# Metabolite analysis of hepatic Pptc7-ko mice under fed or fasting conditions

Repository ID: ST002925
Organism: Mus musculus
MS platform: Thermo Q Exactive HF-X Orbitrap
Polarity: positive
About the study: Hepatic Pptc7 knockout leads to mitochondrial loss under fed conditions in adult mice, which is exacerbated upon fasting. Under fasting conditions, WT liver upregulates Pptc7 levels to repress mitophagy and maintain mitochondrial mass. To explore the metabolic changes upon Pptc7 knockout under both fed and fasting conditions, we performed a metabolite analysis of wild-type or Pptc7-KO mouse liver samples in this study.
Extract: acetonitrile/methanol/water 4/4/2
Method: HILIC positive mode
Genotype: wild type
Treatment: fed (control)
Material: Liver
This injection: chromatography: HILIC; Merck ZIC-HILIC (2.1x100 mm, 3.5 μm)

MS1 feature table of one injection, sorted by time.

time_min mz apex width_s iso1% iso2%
3.56 778.5163 8.1e5 21 - -
3.56 286.3103 6.4e5 22 22 -
3.56 142.0863 4.2e5 27 - -
3.56 489.3185 2.8e5 28 - -
3.56 155.0927 2.8e5 22 - -
3.57 232.2271 4.2e5 13 - -
3.61 166.0724 1.9e6 25 - -
3.61 166.0975 3.2e5 13 - -
3.62 359.2362 4.9e5 29 - -
3.62 129.0660 3.2e5 63 - -
3.63 189.1598 3.1e5 21 - -
3.63 799.5109 2.6e5 29 43 -
3.64 79.9903 1.1e6 22 - -
3.66 270.3153 3.2e5 33 - -
3.66 695.4994 2.7e5 13 25 -
3.69 123.0555 1.8e6 37 - -
3.69 112.0873 1.1e6 16 - -
3.69 152.0706 3.5e5 26 - -
3.70 560.2630 5.3e5 80 - -
3.70 481.2812 4.9e5 76 - -
3.70 880.6569 3.7e5 16 62 -
3.71 104.9927 2.7e6 21 - -
3.71 79.9903 1.2e6 6 - -
3.71 86.0970 1.1e6 14 - -
3.71 300.2896 4.1e5 19 30 -
3.74 258.2792 2.1e6 21 18 -
3.74 480.2779 1.7e6 76 - -
3.75 148.9934 1.3e6 175 - -
3.75 216.1960 4.8e5 20 - -
3.76 293.8958 2.5e5 101 - -
3.80 137.0458 1.0e6 11 - -
3.80 131.1625 8.9e5 35 - -
3.80 220.2184 6.9e5 17 - -
3.80 242.2842 6.2e5 16 16 -
3.80 277.9219 2.4e5 60 - -
3.81 112.0873 1.3e6 6 - -
3.81 218.4203 3.3e5 5 - -
3.81 218.0011 2.6e5 9 - -
3.82 153.0407 7.8e5 24 - -
3.82 282.2790 4.3e5 25 - -
3.83 538.2811 1.2e6 84 - -
3.83 271.0924 7.4e5 22 - -
3.83 94.0656 4.5e5 9 - -
3.84 211.9160 5.9e5 6 - -
3.87 114.0916 1.7e6 28 - -
3.87 94.0656 4.8e5 10 - -
3.88 123.0555 1.8e6 11 - -
3.88 217.1908 3.2e5 12 - -
3.88 198.0433 2.8e5 31 - -
3.89 177.1057 2.5e5 20 - -
3.90 195.0915 5.1e5 14 - -
3.90 192.9444 4.1e5 94 - -
3.91 213.1156 2.8e6 14 - -
3.91 146.0189 1.4e6 134 6 -
3.91 212.3189 9.1e5 6 16 -
3.91 626.3223 9.0e5 14 40 12
3.91 587.3706 8.7e5 13 36 -
3.91 119.0604 8.5e5 12 - -
3.91 446.3994 4.4e5 16 38 -
3.91 208.9183 4.2e5 126 - -
3.91 539.2844 3.8e5 65 - -
3.91 528.4527 3.1e5 10 35 -
3.91 211.1104 2.8e5 15 - -
3.91 341.3527 2.7e5 14 - -
3.92 107.9672 1.8e6 128 - -
3.92 138.1278 1.7e6 32 - -
3.92 139.9147 1.4e6 267 - -
3.92 123.9410 1.3e6 115 - -
3.92 171.1856 6.2e5 12 - -
3.92 211.3644 4.5e5 5 - -
3.92 212.8772 4.5e5 5 - -
3.92 118.0654 4.2e5 16 - -
3.92 224.8923 3.0e5 115 - -
3.92 233.1224 2.5e5 12 - -
3.92 77.0390 2.5e5 13 - -
3.93 112.0873 1.5e6 7 - -
3.93 226.0971 4.1e5 15 - -
3.94 214.1186 4.2e5 14 - -
3.96 828.5513 3.1e6 126 62 -
3.96 232.1188 1.6e6 12 - -
3.96 913.5292 5.0e5 59 68 -
3.96 802.5358 3.7e5 37 - -
3.96 826.5349 2.4e5 14 - -
3.97 889.5285 3.0e5 55 - -
4.03 214.2528 2.8e6 13 15 -
4.06 150.0761 4.1e5 17 - -
4.07 114.0917 1.9e6 32 - -
4.08 79.9903 1.3e6 54 - -
4.08 126.0664 6.6e5 16 - -
4.08 129.0772 3.8e5 40 - -
4.08 369.1608 3.3e5 58 - -
4.08 132.0656 2.3e5 17 - -
4.09 71.0611 6.7e5 80 - -
4.12 893.6979 2.3e5 23 - -
4.15 272.1856 1.7e6 13 14 -
4.17 432.3837 3.9e5 19 29 -
4.17 502.4367 3.7e5 15 - -
4.17 892.6946 2.7e5 17 - -
4.18 186.1853 3.8e5 14 - -
4.24 200.2009 3.9e5 15 - -
4.25 175.1886 1.7e6 16 - -
4.25 354.1904 6.3e5 46 - -
4.25 226.0822 5.4e5 17 - -
4.25 186.2217 5.2e5 15 17 -
4.25 216.2322 2.8e5 17 - -
4.27 123.0555 2.0e6 150 - -
4.28 104.1074 1.1e6 66 - -
4.28 248.1679 9.6e5 13 16 -
4.28 118.0865 8.8e5 132 - -
4.28 221.1319 2.3e5 21 - -
4.32 296.1339 3.0e5 14 - -
4.32 993.6514 2.5e5 38 - -
4.34 170.1903 3.6e5 13 - -
4.34 285.1993 2.5e5 50 - -
4.35 774.5335 8.6e5 38 49 -
4.35 516.2991 5.8e5 49 30 -
4.35 298.1624 5.2e5 14 17 -
4.36 112.0873 2.1e6 57 - -
4.37 130.0864 1.2e6 36 - -
4.37 799.5105 2.8e5 29 - -
4.37 173.0921 2.7e5 22 - -
4.38 201.1962 4.4e5 17 - -
4.38 276.1806 3.6e5 19 - -
4.38 818.5680 2.9e5 27 - -
4.40 292.1390 2.3e5 32 - -
4.45 157.1700 7.2e5 14 13 -
4.45 820.5846 3.2e5 22 - -
4.46 217.1910 1.1e6 14 13 -
4.46 228.2322 4.7e5 15 - -
4.47 333.2007 6.6e5 53 24 -
4.47 228.2685 6.2e5 14 20 -
4.47 814.5351 4.8e5 26 54 -
4.47 375.1688 2.4e5 52 - -
4.48 164.0567 4.3e5 26 - -
4.52 182.1904 9.2e5 15 14 -
4.56 129.7973 3.9e5 6 - -
4.57 130.5232 3.8e5 4 - -
4.59 74.0971 9.1e5 206 - -
4.60 544.3633 1.1e6 12 36 -
4.60 131.1566 1.0e6 15 11 -
4.61 130.1867 2.4e5 14 - -
4.61 322.3064 2.3e5 7 - -
4.62 505.4112 1.5e6 15 31 -
4.62 130.2554 1.0e6 9 - -
4.62 216.1417 4.0e5 13 - -
4.63 130.0621 7.6e5 12 - -
4.63 201.2406 3.5e5 13 - -
4.64 107.9672 1.2e6 3 - -
4.65 129.7962 3.2e5 3 - -
4.67 200.2373 2.4e6 15 - -
4.67 289.2485 1.1e6 14 - -
4.69 216.1959 4.4e5 16 - -
4.71 188.2009 2.6e5 12 - -
4.72 312.3259 2.7e5 13 - -
4.72 126.8955 2.6e5 22 - -
4.72 124.8976 2.5e5 20 - -
4.73 300.2896 1.1e6 18 21 -
4.73 282.2791 8.3e5 17 22 -
4.78 270.3154 5.3e5 16 - -
4.84 798.5074 5.4e5 18 - -
4.85 286.3104 9.3e5 15 19 -
4.85 175.1264 7.1e5 14 10 -
4.85 695.4992 5.1e5 92 - -
4.85 750.5184 2.6e5 60 - -
4.85 280.2634 2.3e5 23 - -
4.90 556.4836 2.4e5 15 - -
4.91 172.2060 4.4e5 12 - -
4.91 242.2842 3.7e5 19 - -
4.91 100.1125 2.6e5 27 - -
4.95 189.1598 1.5e6 18 10 -
4.96 166.0976 3.7e5 5 - -
4.97 130.0864 1.3e6 83 - -
4.98 286.0897 3.7e5 25 - -
4.98 333.2899 3.7e5 16 - -
5.02 211.9964 4.3e5 41 - -
5.03 694.4958 9.8e5 92 - -
5.03 259.2825 5.7e5 14 - -
5.03 726.4625 5.3e5 27 - -
5.03 702.4131 4.9e5 183 - -
5.03 264.1077 2.8e5 20 - -
5.03 799.5101 2.8e5 77 - -
5.05 214.2529 3.0e5 18 - -
5.06 258.2792 3.0e6 16 - -
5.06 920.7250 2.6e5 11 51 -
5.13 530.4651 3.6e5 19 - -
5.16 298.1146 4.5e5 23 - -
5.18 107.9672 1.4e6 80 - -
5.18 305.2256 5.3e5 16 19 -
5.19 71.0611 7.4e5 84 - -
5.26 104.1074 1.3e6 67 - -
5.29 246.1700 3.0e5 16 - -
5.30 892.6942 1.6e6 14 62 22
5.30 318.1927 2.4e5 22 - -
5.35 317.1893 1.3e6 53 - -
5.35 364.2844 8.2e5 20 26 -
5.35 460.2691 4.3e5 110 - -
5.35 339.1711 2.3e5 50 - -
5.37 186.2216 6.5e5 16 16 -
5.38 514.4369 9.1e5 15 34 -
5.39 446.2536 3.3e5 101 26 -
